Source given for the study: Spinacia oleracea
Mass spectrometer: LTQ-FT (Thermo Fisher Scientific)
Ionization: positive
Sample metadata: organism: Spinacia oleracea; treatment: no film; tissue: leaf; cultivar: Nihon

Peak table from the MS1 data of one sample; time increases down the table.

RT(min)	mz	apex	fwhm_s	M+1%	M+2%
52.92	552.820	1.4e4	14	-	-
52.92	1038.489	1.2e4	46	-	-
52.99	792.565	2.4e4	20	56	10
52.99	561.838	1.8e4	220	53	-
52.99	614.222	8.3e3	8	-	-
53.02	1040.486	1.2e4	42	77	45
53.02	350.117	1.0e4	16	-	-
53.02	1039.492	8.7e3	38	-	-
53.05	691.011	9.1e3	16	-	-
53.05	552.812	8.1e3	24	-	-
53.08	607.293	1.4e4	17	38	-
53.12	898.634	2.1e4	51	36	-
53.15	750.525	8.2e3	46	47	-
53.18	540.614	2.1e4	57	14	-
53.21	236.184	2.1e4	19	-	-
53.21	691.039	1.2e4	13	-	-
53.21	614.258	1.0e4	15	-	-
53.21	552.834	1.0e4	15	-	-
53.21	789.755	8.8e3	13	-	-
53.24	308.001	2.6e4	26	14	-
53.27	299.705	7.9e3	9	31	-
53.30	615.406	2.6e4	22	44	24
53.30	350.117	9.9e3	11	-	-
53.33	691.018	1.1e4	7	-	-
53.33	614.241	1.1e4	9	-	-
53.33	552.817	9.8e3	17	-	-
53.33	199.807	9.7e3	11	42	-
53.33	425.248	9.3e3	44	-	-
53.33	789.732	9.0e3	17	-	-
53.33	1225.700	8.9e3	16	78	36
53.42	766.549	3.0e4	22	46	10
53.42	587.469	1.1e4	19	50	-
53.46	771.504	8.7e3	22	-	-
53.46	614.248	8.3e3	15	-	-
53.52	309.998	2.2e4	23	-	-
53.52	350.117	1.1e4	58	-	-
53.62	601.427	3.2e4	13	50	-
53.62	691.050	8.9e3	47	-	-
53.65	311.995	8.1e3	13	-	-
53.68	236.184	2.1e4	19	-	-
53.68	565.406	1.1e4	17	-	-
53.74	614.256	1.2e4	17	-	-
53.74	691.037	1.2e4	21	-	-
53.74	616.409	1.1e4	15	-	-
53.74	552.831	9.9e3	19	-	-
53.74	394.883	8.6e3	17	-	-
53.80	309.998	2.3e4	11	-	-
53.87	691.018	1.1e4	13	-	-
53.87	614.240	1.0e4	13	-	-
53.87	789.731	8.4e3	13	-	-
53.90	691.062	1.0e4	31	-	-
53.93	308.001	2.7e4	53	14	-
53.93	614.278	9.5e3	31	-	-
53.93	789.782	8.5e3	27	-	-
54.03	583.416	2.8e4	18	48	-
54.03	565.405	1.3e4	14	40	-
54.06	541.283	8.3e3	23	-	-
54.10	309.998	2.2e4	36	-	-
54.10	691.020	8.7e3	12	-	-
54.10	614.242	8.6e3	18	-	-
54.10	552.823	8.1e3	12	-	-
54.16	236.184	1.9e4	33	-	-
54.23	691.044	1.2e4	20	-	-
54.23	614.268	1.1e4	24	-	-
54.23	789.755	9.4e3	58	-	-
54.23	552.841	9.2e3	22	-	-
54.23	813.494	9.0e3	36	51	-
54.26	552.832	9.4e3	24	-	-
54.30	797.520	1.6e4	34	53	-
54.33	236.184	1.7e4	16	-	-
54.39	845.591	1.7e4	26	-	-
54.39	1150.570	1.3e4	30	55	99
54.43	1383.815	2.8e4	28	94	43
54.43	806.580	2.4e4	30	53	15
54.43	862.607	2.3e4	28	51	16
54.43	876.622	1.1e4	22	59	14
54.43	885.556	1.0e4	95	70	22
54.43	1198.687	8.0e3	34	-	-
54.46	859.607	2.7e4	24	58	19
54.49	846.594	9.0e3	24	-	-
54.49	1146.758	7.9e3	43	69	-
54.63	614.244	9.5e3	17	-	-
54.67	552.831	9.3e3	10	-	-
54.74	308.001	2.1e4	21	-	-
54.77	236.184	1.8e4	10	-	-
54.77	996.629	1.1e4	21	57	-
54.77	691.055	1.0e4	37	-	-
54.77	993.630	8.9e3	19	54	22
54.77	1120.733	8.5e3	38	-	-
54.81	747.506	1.9e4	21	47	13
54.81	909.559	8.1e3	21	58	-
54.84	931.542	1.2e4	23	59	28
54.84	1265.196	1.0e4	19	78	-
54.84	1465.028	1.0e4	33	-	-
54.84	1286.591	9.3e3	19	60	35
54.84	979.613	9.2e3	23	43	-
54.95	898.789	1.6e4	19	66	16
54.95	1124.626	1.1e4	30	39	-
54.95	872.773	1.0e4	17	65	-
55.04	502.574	2.7e4	9	-	-
55.04	394.882	2.6e4	9	-	-
55.04	425.256	2.6e4	9	-	-
55.04	921.364	2.5e4	13	-	-
55.04	460.696	2.3e4	15	-	-
55.04	203.098	2.2e4	5	-	-
55.04	311.001	1.9e4	12	-	-
55.04	546.280	1.5e4	5	-	-
55.04	270.310	1.4e4	7	-	-
55.04	570.325	1.3e4	11	-	-
55.04	540.934	1.2e4	8	89	-
55.04	345.524	1.2e4	12	-	-
55.04	381.036	1.1e4	7	-	-
55.04	270.306	1.1e4	5	-	-
55.04	552.822	1.1e4	21	-	-
55.04	327.700	9.6e3	14	-	-
55.04	690.998	9.4e3	28	-	-
55.04	460.681	9.1e3	18	-	-
55.04	425.249	8.9e3	18	-	-
55.04	223.507	8.2e3	13	-	-
55.04	552.811	8.2e3	18	-	-
55.07	552.845	3.3e4	7	-	-
55.07	789.769	2.9e4	9	-	-
55.07	502.586	2.4e4	10	-	-
55.07	425.266	2.4e4	9	-	-
55.07	921.391	2.3e4	9	-	-
55.07	394.891	2.2e4	7	-	-
55.07	625.278	2.1e4	19	-	-
55.07	460.705	2.0e4	7	-	-
55.07	1080.220	1.9e4	7	165	-
55.07	1114.558	1.6e4	8	142	-
55.07	368.558	1.5e4	7	-	-
55.07	535.272	1.5e4	8	-	-
55.07	368.565	1.5e4	7	-	-
55.07	304.645	1.2e4	21	-	-
55.07	615.405	1.2e4	9	-	-
55.07	405.708	1.1e4	10	-	-
55.07	270.143	1.0e4	17	-	-
55.07	345.530	9.4e3	9	-	-
55.07	425.273	9.0e3	23	-	-
55.07	305.142	8.6e3	8	-	-
55.07	539.605	8.5e3	9	-	-
55.07	325.205	8.2e3	12	-	-
55.07	215.843	8.0e3	7	-	-
55.07	460.713	8.0e3	26	-	-
55.09	425.259	1.8e4	5	-	-
55.09	1450.815	1.6e4	21	68	-
55.15	265.954	1.6e4	10	-	-
55.18	267.951	1.4e4	12	17	30
55.18	691.021	8.2e3	27	-	-
55.24	270.145	2.6e4	20	-	-
55.24	821.410	2.3e4	55	-	-
55.24	270.313	2.0e4	21	-	-
55.24	818.919	1.9e4	18	-	-
55.24	626.346	1.9e4	20	-	-
55.24	808.411	1.8e4	13	37	-
55.24	265.954	1.8e4	9	-	-
55.24	405.216	1.4e4	16	28	-
55.24	405.709	1.3e4	11	-	-
55.24	691.065	1.0e4	15	-	-
55.24	810.448	1.0e4	10	81	-
55.27	812.424	3.1e4	17	12	-
55.30	691.051	1.2e4	15	-	-
55.30	552.845	1.0e4	15	-	-
55.30	789.772	8.9e3	9	-	-
55.30	810.448	8.2e3	10	101	-
55.33	821.910	1.4e4	21	-	-
55.50	203.098	1.9e4	16	-	-
55.50	691.043	1.1e4	14	-	-
55.50	614.263	9.7e3	10	-	-
55.50	552.836	8.3e3	10	-	-
55.50	789.757	8.3e3	14	-	-
55.53	270.145	1.4e4	24	-	-
55.66	308.001	1.8e4	54	16	-
55.77	821.911	1.5e4	55	19	-
55.91	203.098	1.5e4	22	-	-
55.95	270.145	7.9e3	13	-	-
55.98	304.640	9.7e3	15	-	-
56.28	270.145	8.4e3	26	-	-
56.61	308.001	1.4e4	28	12	-
56.61	203.098	1.2e4	12	-	-
56.61	270.146	1.1e4	12	27	-
